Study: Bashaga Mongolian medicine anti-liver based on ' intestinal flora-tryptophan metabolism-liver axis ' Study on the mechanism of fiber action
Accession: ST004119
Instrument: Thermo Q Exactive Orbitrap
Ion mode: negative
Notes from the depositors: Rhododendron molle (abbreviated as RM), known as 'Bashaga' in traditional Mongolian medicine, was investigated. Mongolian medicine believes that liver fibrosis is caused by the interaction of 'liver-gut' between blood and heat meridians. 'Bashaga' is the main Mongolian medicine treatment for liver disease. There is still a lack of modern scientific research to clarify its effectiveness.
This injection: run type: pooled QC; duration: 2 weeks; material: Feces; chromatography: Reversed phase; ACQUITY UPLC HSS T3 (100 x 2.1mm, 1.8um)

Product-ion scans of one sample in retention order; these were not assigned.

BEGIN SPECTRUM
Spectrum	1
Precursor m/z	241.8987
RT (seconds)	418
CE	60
         m/z      rel_int
     61.9870          200
    103.9189          999
    104.9191           11
END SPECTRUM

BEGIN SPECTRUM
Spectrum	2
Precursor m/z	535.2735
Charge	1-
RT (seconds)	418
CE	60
         m/z      rel_int
     61.9868           94
     79.9559          511
     90.9458          108
     95.9507          168
     96.9588          999
    121.1242          115
    425.2575          124
END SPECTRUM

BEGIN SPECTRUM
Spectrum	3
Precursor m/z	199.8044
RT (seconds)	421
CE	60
         m/z      rel_int
     57.0366           36
     61.9868           44
     67.9931           41
     77.9828           37
     99.9242           75
    148.8270           43
    162.8381          999
    164.8351          896
END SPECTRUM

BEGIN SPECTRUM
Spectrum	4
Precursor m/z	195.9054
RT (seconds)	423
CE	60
         m/z      rel_int
     61.9869          198
     64.0288           11
    103.9188          999
    107.0459           12
    120.9193           12
    160.8411          730
    171.0580           13
END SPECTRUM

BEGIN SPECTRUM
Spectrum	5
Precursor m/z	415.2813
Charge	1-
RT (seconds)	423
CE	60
         m/z      rel_int
     58.0283          228
     87.0549          999
     99.0549          579
    302.7918          150
END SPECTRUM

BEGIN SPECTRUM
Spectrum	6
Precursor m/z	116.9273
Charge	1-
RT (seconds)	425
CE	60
         m/z      rel_int
     99.9245          999
    100.9246          122
    116.9273          152
END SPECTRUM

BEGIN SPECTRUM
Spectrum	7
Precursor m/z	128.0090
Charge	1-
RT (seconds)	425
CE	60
         m/z      rel_int
     52.0338          679
     52.2110          530
     61.6029          585
     65.8774          596
     70.2006          572
     81.4618          526
     92.3441          999
END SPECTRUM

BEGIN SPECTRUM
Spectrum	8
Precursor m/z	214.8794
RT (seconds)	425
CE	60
         m/z      rel_int
     61.9869          603
     88.0465           14
    122.8930          999
    144.0079          279
    169.9911           17
END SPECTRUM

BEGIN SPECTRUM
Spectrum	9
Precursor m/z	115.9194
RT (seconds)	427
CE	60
         m/z      rel_int
     97.9298           23
     99.9244          999
    100.9246           30
    115.9194           96
END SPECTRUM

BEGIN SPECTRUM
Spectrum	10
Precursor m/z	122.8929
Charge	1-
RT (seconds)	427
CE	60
         m/z      rel_int
     59.6677          832
     74.8160          999
     75.8997          955
END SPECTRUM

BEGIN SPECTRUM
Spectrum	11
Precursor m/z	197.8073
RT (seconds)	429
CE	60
         m/z      rel_int
     61.9869          158
    103.9188           38
    104.9193           23
    160.8409          356
    162.8381          999
END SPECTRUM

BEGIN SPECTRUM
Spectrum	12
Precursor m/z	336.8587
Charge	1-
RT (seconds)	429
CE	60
         m/z      rel_int
     58.9573          999
     67.0829          823
    167.8919          913
    225.1181          936
END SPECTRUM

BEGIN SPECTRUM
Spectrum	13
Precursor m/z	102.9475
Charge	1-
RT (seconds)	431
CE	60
         m/z      rel_int
     57.2024          405
     87.2285          410
     90.1420          408
     92.3403          999
     92.3452          545
END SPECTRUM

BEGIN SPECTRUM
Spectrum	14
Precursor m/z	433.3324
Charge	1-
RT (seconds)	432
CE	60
         m/z      rel_int
     50.6097          492
     52.2114          456
     67.5538          489
     75.4025          500
     92.3445          999
    101.4193          611
    118.0177          500
    147.8487          543
    159.8884          531
END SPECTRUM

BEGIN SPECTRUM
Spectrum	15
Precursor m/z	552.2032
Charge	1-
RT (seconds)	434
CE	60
         m/z      rel_int
     62.9626           29
     78.9575          999
     99.9242           57
    136.9084           39
    339.3611           27
    467.4074           29
END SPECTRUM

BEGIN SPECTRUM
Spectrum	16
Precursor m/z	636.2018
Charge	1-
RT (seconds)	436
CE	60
         m/z      rel_int
     78.9576          999
    125.8717          450
    127.8690          872
    152.0211          225
    176.8800          253
    397.3226          264
    494.5489          261
END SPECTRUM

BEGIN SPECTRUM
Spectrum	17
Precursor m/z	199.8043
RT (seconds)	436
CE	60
         m/z      rel_int
     50.8649          106
     59.1235          133
     61.9868          158
     67.4385          110
     79.5891          133
     92.3388          267
     92.3451          999
     97.2345          153
    162.8384          562
    164.8354          640
    181.3586          135
END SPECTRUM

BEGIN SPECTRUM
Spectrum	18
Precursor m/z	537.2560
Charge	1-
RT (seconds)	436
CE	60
         m/z      rel_int
     61.9870          999
     73.8815           47
     78.9575          767
     86.0453           71
     96.9584           64
    151.1437           68
    167.2176           59
    334.0715           70
END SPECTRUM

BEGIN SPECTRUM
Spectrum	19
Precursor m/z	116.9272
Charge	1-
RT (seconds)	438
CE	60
         m/z      rel_int
     99.9244          999
    100.9246          113
    116.9272          147
END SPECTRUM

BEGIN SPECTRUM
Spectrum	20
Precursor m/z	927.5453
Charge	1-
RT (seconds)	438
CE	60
         m/z      rel_int
     78.9576          999
    100.9091           48
    137.0980           48
    520.9649           62
    833.7591           49
END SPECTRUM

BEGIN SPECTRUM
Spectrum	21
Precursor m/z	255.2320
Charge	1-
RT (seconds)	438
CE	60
         m/z      rel_int
     71.8913          931
     75.8905          954
    216.2608          965
    227.1263          999
    228.2092          970
END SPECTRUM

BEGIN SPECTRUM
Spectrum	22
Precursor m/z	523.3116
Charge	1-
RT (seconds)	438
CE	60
         m/z      rel_int
    179.9805          834
    263.8867          802
    270.7261          821
    287.2938          967
    422.0247          999
    437.0142          889
END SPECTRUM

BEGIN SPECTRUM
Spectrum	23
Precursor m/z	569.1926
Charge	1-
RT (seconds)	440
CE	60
         m/z      rel_int
     54.6850           80
     78.9576          999
     92.3420          671
    106.0998           96
    119.5111           94
    124.0099           96
    239.3795          111
END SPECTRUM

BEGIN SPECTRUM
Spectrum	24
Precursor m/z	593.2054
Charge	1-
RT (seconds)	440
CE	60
         m/z      rel_int
     51.0546          125
     51.0593          158
     60.0660          133
     78.9576          999
    116.9275          262
    185.2146          140
    201.0016          157
    218.2785          154
    334.0536          175
    342.7484          183
    451.0093          174
    510.4959          168
    557.9572          177
END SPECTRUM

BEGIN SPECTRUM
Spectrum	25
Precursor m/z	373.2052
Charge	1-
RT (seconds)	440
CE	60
         m/z      rel_int
     60.0908           14
     77.0532           13
     79.9559          999
     98.9076           14
    207.8312           16
END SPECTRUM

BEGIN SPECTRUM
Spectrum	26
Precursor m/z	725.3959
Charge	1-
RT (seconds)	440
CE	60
         m/z      rel_int
     59.0123          844
     71.0123          999
    222.1836          635
    241.2800          670
    409.9672          937
    564.2390          895
END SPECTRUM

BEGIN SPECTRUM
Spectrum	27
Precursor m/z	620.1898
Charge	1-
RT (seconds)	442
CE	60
         m/z      rel_int
     50.2726          182
     53.1524          219
     56.5437          235
     78.9577          999
     96.2982          249
    100.5176          239
    110.6474          242
    340.8902          253
    471.4274          261
END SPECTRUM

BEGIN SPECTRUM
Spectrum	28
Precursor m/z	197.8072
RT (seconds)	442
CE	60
         m/z      rel_int
     61.9869          141
    129.0431           23
    160.8411          369
    162.8380          999
    168.7996           22
END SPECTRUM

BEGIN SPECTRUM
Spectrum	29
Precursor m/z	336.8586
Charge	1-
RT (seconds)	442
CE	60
         m/z      rel_int
     60.9558          696
     66.8893          687
     74.9856          711
    115.1086          992
    178.2005          999
    266.1711          900
END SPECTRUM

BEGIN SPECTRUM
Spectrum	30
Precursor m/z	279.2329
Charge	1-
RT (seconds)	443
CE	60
         m/z      rel_int
     54.4197          560
     61.7262          576
     62.8142          507
     70.0204          729
     92.3416          999
    107.7107          626
    163.2769          700
    217.2178          712
END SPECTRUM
